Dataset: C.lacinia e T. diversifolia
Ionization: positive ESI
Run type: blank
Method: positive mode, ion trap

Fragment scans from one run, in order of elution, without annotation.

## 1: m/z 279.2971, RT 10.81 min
255.9326 Th, 4.5
240.0547 Th, 4.3
219.1426 Th, 100.0
205.0861 Th, 27.1
201.1138 Th, 18.5
149.1200 Th, 96.4

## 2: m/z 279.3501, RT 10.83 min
261.1320 Th, 5.1
219.1208 Th, 100.0
205.0932 Th, 32.9
201.1553 Th, 17.6
149.1248 Th, 90.3

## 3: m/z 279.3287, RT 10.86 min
223.1347 Th, 5.6
219.1399 Th, 90.1
205.0979 Th, 59.3
201.0342 Th, 16.4
199.0857 Th, 6.0
149.1438 Th, 100.0

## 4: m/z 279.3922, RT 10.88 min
243.0545 Th, 4.7
219.1391 Th, 100.0
205.1314 Th, 35.7
204.8328 Th, 4.9
201.1091 Th, 27.6
149.1483 Th, 71.1

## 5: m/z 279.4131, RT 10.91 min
223.1377 Th, 4.5
219.1174 Th, 100.0
205.1539 Th, 40.1
201.1221 Th, 13.8
149.1110 Th, 68.4

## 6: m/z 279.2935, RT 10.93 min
219.1172 Th, 100.0
205.1086 Th, 67.4
201.1062 Th, 12.2
173.1170 Th, 4.4
167.1488 Th, 5.5
149.1321 Th, 96.3

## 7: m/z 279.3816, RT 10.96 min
255.8442 Th, 4.4
223.1320 Th, 4.2
219.1457 Th, 99.9
205.0918 Th, 67.7
201.1245 Th, 17.8
149.0808 Th, 100.0

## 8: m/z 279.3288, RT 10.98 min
219.1067 Th, 100.0
205.1497 Th, 29.5
201.1195 Th, 8.3
149.1194 Th, 78.9

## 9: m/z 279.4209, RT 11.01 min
219.1165 Th, 58.8
205.1330 Th, 31.6
201.1569 Th, 12.9
167.0687 Th, 4.7
149.1266 Th, 100.0

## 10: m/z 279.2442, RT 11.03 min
219.1617 Th, 95.3
205.1225 Th, 30.1
201.1258 Th, 5.6
149.1020 Th, 100.0

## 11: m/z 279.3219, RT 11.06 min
261.2070 Th, 6.6
223.0670 Th, 6.5
219.1363 Th, 83.0
205.1158 Th, 38.8
201.2321 Th, 15.8
191.2108 Th, 4.9
149.1171 Th, 100.0

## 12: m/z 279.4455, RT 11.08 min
223.1169 Th, 4.1
220.0611 Th, 6.6
219.1066 Th, 69.0
205.1582 Th, 37.0
201.1577 Th, 27.1
187.1494 Th, 4.6
173.1795 Th, 4.4
149.1014 Th, 100.0
